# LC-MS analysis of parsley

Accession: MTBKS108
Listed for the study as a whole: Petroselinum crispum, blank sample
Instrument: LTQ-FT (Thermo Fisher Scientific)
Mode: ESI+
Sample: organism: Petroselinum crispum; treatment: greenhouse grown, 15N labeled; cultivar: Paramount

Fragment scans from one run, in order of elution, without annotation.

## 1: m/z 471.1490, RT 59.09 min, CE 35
m/e	Abund
453.3136	999
321.0747	349
340.9792	335
429.2438	325
397.0816	251
430.0079	250
303.3170	244
383.1696	235
452.6612	232
339.3200	220
423.3112	175
317.1082	172
405.8773	142
454.3636	140
390.0862	133
399.3928	132
283.1616	122
289.2321	122
243.0118	120
455.3680	115
259.0851	105
413.2180	105
267.2139	104
227.1143	101
412.4789	101
337.1835	99
301.7015	96
175.1677	95
269.2089	90
427.2316	89
382.0988	89
313.3879	84
233.1614	83
271.3140	80
393.1516	80
351.0793	79

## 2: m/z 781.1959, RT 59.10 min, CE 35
m/e	Abund
519.0947	999
271.1325	713
433.1347	82
533.2586	56
694.9615	45
475.1038	43

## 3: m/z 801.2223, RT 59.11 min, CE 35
m/e	Abund
301.0726	999
302.0617	474
286.0426	87
287.1543	40
258.0651	20

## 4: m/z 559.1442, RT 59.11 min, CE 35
m/e	Abund
541.1109	999
394.8000	211
527.3812	101
514.5997	96
523.5764	89
311.0780	84
550.3237	84
207.2487	84
488.3268	70
325.1094	69
477.1562	55
460.3269	54
495.4344	49
407.2927	45
396.3021	45
441.0973	44
271.2313	43
485.3721	43
355.1707	40
366.8395	38
442.2245	36
421.2877	36
461.0463	35
519.0421	34
429.1279	32
374.4230	31
497.4135	31
391.0391	31
490.9198	29
408.7105	29
383.3212	29
511.2901	28
347.2289	26
280.1674	26
437.4437	26
250.9775	24

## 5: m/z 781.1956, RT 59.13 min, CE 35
m/e	Abund
519.0762	999
271.0764	720
433.0656	75
533.1394	53
694.9548	36
475.0942	30
313.1513	28
245.0047	25
762.9322	21

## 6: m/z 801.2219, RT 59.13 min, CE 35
m/e	Abund
301.0786	999
302.0851	414
286.0546	102
287.0133	39
258.1636	21

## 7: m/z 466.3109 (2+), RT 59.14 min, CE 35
m/e	Abund
490.3281	999
446.2346	784
534.2769	513
578.3892	330
402.3168	314
147.0903	176
473.1690	145
358.3169	141
622.4150	130
385.2375	112
429.3752	110
517.1890	89
341.1650	56
574.4250	51
425.0719	47
447.1186	46
530.3671	37
297.4114	36
190.9748	36
448.4914	35
513.0905	34
380.8020	30
449.4348	30
535.5651	26
258.6685	25
579.5403	23
341.8062	22
403.1804	22
486.2261	21

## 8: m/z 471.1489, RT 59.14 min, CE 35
m/e	Abund
453.1003	999
383.9995	136
218.0179	97
455.3492	94
325.1926	84
443.4929	64
176.9279	61
407.4563	56
381.1958	55
435.4458	54
415.7387	46
265.0967	46
428.1118	44
239.1201	42
411.4597	41
222.2603	41
371.0241	39
389.1993	39
387.3922	39
209.2568	39
409.0664	39
382.9591	39
143.1265	38
342.1462	37
145.0095	36
322.3897	35
427.2901	35
379.3153	34
461.8305	31
231.0423	30
350.4251	29
423.3012	27
299.1746	27
289.0378	25
372.1831	24
180.9904	22

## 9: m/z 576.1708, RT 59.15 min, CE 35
m/e	Abund
394.9153	999
413.2538	243
557.2193	196
327.2417	110
558.2787	103
255.1454	100
494.2872	97
558.9887	78
310.8177	70
517.2432	62
537.3217	60
513.1807	52
413.9189	45
389.4524	39
540.2845	37
281.2288	36
495.1509	35
414.9920	35
309.3809	30
527.4540	28
332.0280	28
483.3902	27
443.3115	26
282.8266	26
271.0521	25
531.2673	24
381.2867	23
509.2934	22
543.6328	22
549.7838	21
484.8983	21
532.4054	20

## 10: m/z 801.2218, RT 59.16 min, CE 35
m/e	Abund
301.0598	999
302.0631	442
286.0793	90
287.1436	40
258.1431	25

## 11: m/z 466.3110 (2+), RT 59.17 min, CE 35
m/e	Abund
534.3207	999
490.2480	969
446.3540	881
578.3738	500
402.2511	383
473.3160	241
358.1476	223
429.1883	158
147.0383	148
517.0533	138
622.2698	125
385.0815	116
341.3050	112
297.1881	97
448.3525	76
530.4763	74
265.0439	68
574.5863	65
457.1191	58
176.9920	57
486.3076	53
380.9674	48
557.2057	47
190.9281	45
410.9885	44
314.3525	42
337.0222	41
447.6103	35
618.3466	35
442.2262	35
367.2299	35
636.4655	32
298.9394	31
407.2414	30
235.1883	30
279.1557	26

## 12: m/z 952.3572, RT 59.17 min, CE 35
m/e	Abund
700.9683	999
671.6254	581
934.2808	573
519.3898	536
878.1194	534
415.9841	488
604.5892	470
820.1966	444
916.4503	378
926.6741	338
891.2371	324
552.8717	215
822.4088	145
802.2538	142

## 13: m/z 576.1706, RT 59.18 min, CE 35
m/e	Abund
395.0080	999
494.1503	154
558.3311	128
413.2032	111
327.1567	104
557.3977	100
559.0370	80
495.0556	72
567.1794	60
508.2859	60
476.3256	55
563.6647	50
375.4349	47
309.1512	40
414.0426	38
358.8026	29
523.4919	28
441.2243	28
487.3632	27
512.7546	26
325.1562	25
408.9941	25
405.4688	23
402.6871	21
547.2499	21

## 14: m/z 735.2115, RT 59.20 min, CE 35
m/e	Abund
271.0683	999
519.0496	355
487.1732	67

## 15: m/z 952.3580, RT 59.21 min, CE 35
m/e	Abund
589.2374	999
697.8993	942
685.4593	706
592.4933	692
301.0954	600
934.5070	552
920.3714	542
893.5768	522
708.8177	210
474.8482	205

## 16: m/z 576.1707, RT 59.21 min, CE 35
m/e	Abund
394.9980	999
413.2058	204
557.3258	175
558.3088	172
494.2244	157
271.1400	109
327.2539	82
274.0181	71
358.8959	50
165.0659	48
494.9750	45
547.4423	42
413.9805	37
490.8353	36
377.3888	34
499.2642	33
532.2958	29
315.0461	28
407.1640	28
459.4880	27
391.1591	27
566.7736	27
548.1333	25
537.9131	25
417.3182	25
273.0143	25
529.5402	24
506.1108	24
519.2309	24
287.0538	24
495.9691	24
541.1432	22
353.1913	22
341.2552	22
539.3575	22
220.7628	20

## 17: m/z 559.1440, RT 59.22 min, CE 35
m/e	Abund
541.1721	999
523.2690	334
395.0430	307
491.5208	258
501.0914	258
473.5170	232
540.3370	225
519.1632	224
490.2573	207
525.1040	175
471.3049	172
482.9673	156
522.3163	154
426.1562	152
213.1507	151
289.1927	150
225.2661	148
283.0871	136
365.2521	130
267.3295	126
377.9396	123
181.1884	123
313.3328	115
505.0085	113
306.7249	112
322.8884	110
427.1370	108
549.7164	106
496.1531	103
443.4721	95
484.3065	95
347.0415	94
498.8793	93
325.0332	92
515.0446	91
466.8848	88

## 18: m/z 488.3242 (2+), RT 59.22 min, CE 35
m/e	Abund
534.2680	999
446.1910	682
578.3549	620
473.1448	418
622.3882	248
385.1151	218
402.1451	190
146.9941	173
429.2152	171
574.2449	138
190.9298	131
517.0775	128
358.1948	103
666.3903	77
470.7990	77
561.2377	77
323.0977	76
176.9880	68
366.9618	64
341.1097	57
535.0770	57
530.3702	55
297.0670	54
618.4296	49
468.9608	49
471.4647	46
425.0768	43
478.9627	42
234.8399	41
252.9369	39
380.8459	38
221.1342	37
446.8793	34
308.9915	33
428.4621	32
662.1720	26

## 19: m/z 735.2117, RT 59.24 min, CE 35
m/e	Abund
271.0176	999
272.1717	530
520.0457	298
519.0541	287
487.2778	76
488.2784	66
313.2568	24

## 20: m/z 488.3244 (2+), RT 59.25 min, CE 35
m/e	Abund
534.2271	999
578.2457	656
446.2195	546
473.1803	291
622.4003	256
402.2861	251
147.0377	147
429.1717	137
517.1057	119
470.6841	113
297.1596	74
265.0989	70
561.2919	70
190.8416	65
530.2659	63
234.7254	60
385.1176	58
574.1920	52
323.0039	50
358.2120	50
177.1334	49
309.1127	48
471.4442	44
174.9533	39
605.1642	39
253.1296	37
410.9348	36
219.0450	35
236.6391	33
469.0297	32
406.5002	30
367.0324	28
666.3621	27
425.1064	27
270.3422	26
618.1937	26

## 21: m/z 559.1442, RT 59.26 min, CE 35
m/e	Abund
541.0864	999
540.3712	372
387.1694	247
395.0203	221
270.9146	178
412.9482	119
476.1863	115
311.0470	113
513.3090	107
515.4014	99
470.4254	98
477.9326	95
253.2283	93
411.1021	86
483.8458	81
549.9907	76
528.9350	73
313.2363	69
383.0972	68
355.3228	68
259.1742	66
429.3633	66
305.3760	65
366.9742	63
468.9524	61
294.9577	61
446.4235	57
217.1422	57
345.2637	56
505.1469	55
517.4527	53
487.2896	50
235.0783	49
454.4086	49
177.0514	48
265.0484	45

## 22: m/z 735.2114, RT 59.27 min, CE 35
m/e	Abund
271.0498	999
519.0244	341
487.1647	64

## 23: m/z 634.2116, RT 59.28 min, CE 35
m/e	Abund
616.2934	999
552.4210	307
615.4551	298
526.3821	185
597.9462	184
616.9326	164
574.4022	160
315.0082	150
511.0511	150
590.4909	133
231.1435	130
507.4269	128
223.1569	121
357.0713	107
603.2499	97
503.4771	95
498.7460	94
396.9761	92
602.1373	88
467.4056	87
452.9907	87
399.0773	82
436.1994	81
510.2653	80
452.1838	74
417.1194	73
494.2536	72
607.2469	60
419.3430	58
493.2158	58
502.1293	50
336.9022	48
379.1459	45
473.3353	45
538.2396	45
580.8194	45

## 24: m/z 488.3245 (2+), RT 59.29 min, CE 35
m/e	Abund
534.3489	999
578.2347	714
446.2126	481
622.3638	399
473.2100	325
402.3229	261
429.2238	200
147.0184	200
471.1153	199
517.0906	118
190.8809	91
175.0403	87
470.1359	86
574.3934	83
265.1133	75
341.2467	75
579.2141	74
177.0335	70
410.9870	65
358.1840	64
561.3662	62
666.1395	61
385.2190	58
234.9533	57
278.9781	53
309.1161	46
366.8806	46
605.4727	42
618.4469	41
530.2311	38
447.1435	37
221.1599	36
468.9455	36
421.0179	32
380.4673	32
453.1394	30

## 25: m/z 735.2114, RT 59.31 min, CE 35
m/e	Abund
270.9865	999
272.0886	497
520.0584	276
519.0218	260
487.1332	58
488.2440	58

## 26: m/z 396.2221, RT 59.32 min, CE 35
m/e	Abund
360.8749	999
343.1275	548
230.9269	482
147.0077	161
148.0086	157
126.9902	156
249.1204	141
378.2585	131
359.6861	60
292.2350	34
377.3526	33
266.3231	22
379.2645	21
368.2851	21

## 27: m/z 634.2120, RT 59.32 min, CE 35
m/e	Abund
616.2935	999
521.1420	555
499.4140	499
615.6104	491
562.4604	482
363.1334	472
605.5159	450
392.9331	448
582.2642	441
374.1538	430
313.0884	417
418.8386	409
537.8846	367
423.3627	352
590.1537	337
453.2707	323
444.2009	318
598.0558	311
604.5994	308
224.2419	304
542.2318	304
519.2243	292
552.8713	283
231.1192	269
601.8125	268
587.4240	262
627.1948	259
517.9698	259
624.7845	250
472.4356	232
602.5426	231
377.1913	215
617.2312	206
488.9326	205
381.9650	204
258.9741	199

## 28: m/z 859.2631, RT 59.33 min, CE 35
m/e	Abund
519.1578	999
271.0527	637
611.1910	84
433.1588	79
841.2286	43
475.0026	30

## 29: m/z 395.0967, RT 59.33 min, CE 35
m/e	Abund
146.9219	999
376.9997	216
291.0638	118
231.0528	100
165.0303	45
126.9945	29
119.0526	26
212.9159	23
273.0896	21
265.3049	20

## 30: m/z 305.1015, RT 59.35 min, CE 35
m/e	Abund
202.9998	999

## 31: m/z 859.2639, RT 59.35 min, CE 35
m/e	Abund
519.1860	999
271.0415	628
611.3151	98
433.1754	81
521.2291	23
313.0932	22
841.1696	22

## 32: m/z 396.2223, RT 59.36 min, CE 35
m/e	Abund
360.9563	999
230.9542	774
342.9634	699
360.3094	369
146.9421	244
148.0369	227
248.9082	203
126.9278	155
377.7903	102
378.4437	86
387.1425	57
265.2514	47
248.0036	43
292.2733	41
212.8120	37
368.3184	29
277.0575	24
387.9062	24

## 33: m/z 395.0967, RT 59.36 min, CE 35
m/e	Abund
147.0398	999
377.0764	216
231.0688	102
291.0759	89
119.0414	36
164.9928	34
127.0342	26

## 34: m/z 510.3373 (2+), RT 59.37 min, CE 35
m/e	Abund
578.2870	999
534.2544	897
490.3667	794
446.3386	501
622.2452	374
666.2968	320
492.3365	215
402.3179	209
473.2026	191
517.2050	151
147.0596	147
561.3189	123
535.3783	107
574.2272	99
429.2468	95
530.1837	88
491.4113	68
579.2204	66
385.1830	66
710.4720	61
605.2648	56
323.1025	54
398.3054	50
341.2383	48
623.4242	45
221.1545	44
278.5804	39
486.2025	39
493.2674	37
436.0280	36
575.4715	36
466.2309	35
190.5829	33
468.6847	31
493.9781	30
430.2531	28

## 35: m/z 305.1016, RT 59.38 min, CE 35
m/e	Abund
203.0072	999

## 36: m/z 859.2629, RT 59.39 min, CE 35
m/e	Abund
519.1016	999
271.0556	698
433.0430	84
611.3301	75
841.2159	40
593.2194	27
313.1294	25
521.1935	24
474.9849	20

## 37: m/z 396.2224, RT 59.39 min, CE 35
m/e	Abund
360.9248	999
230.9826	714
342.9354	639
360.2483	343
147.0338	291
148.0006	276
248.7674	273
378.3795	160
126.9498	136
342.3248	115
387.4124	74
292.1252	50
212.9183	36
266.1070	35
231.9667	32
145.1155	28
379.3203	28
355.2428	27
128.1694	21

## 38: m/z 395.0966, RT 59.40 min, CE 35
m/e	Abund
147.0197	999
377.1393	173
231.0403	148
291.1429	105
126.9153	48
165.0612	40
119.0131	38
376.3193	36
273.1178	25
255.2330	21

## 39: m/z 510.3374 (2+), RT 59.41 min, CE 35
m/e	Abund
578.3155	999
490.4146	994
534.2944	845
622.3652	751
446.2275	729
561.1436	184
666.2844	184
492.3356	170
402.3124	157
473.3062	147
535.3453	138
429.1031	119
147.0162	117
385.1724	116
574.3500	115
517.2993	114
579.3819	113
358.2541	105
623.4577	86
493.3060	82
605.2643	81
280.4887	79
618.4084	79
258.7877	73
530.4097	73
309.2410	70
191.0275	65
667.1799	63
486.2575	59
710.3647	57
353.3011	51
366.9608	46
323.2914	45
491.3346	43
410.4926	40
768.1533	40

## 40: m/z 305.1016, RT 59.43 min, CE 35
m/e	Abund
203.0053	999
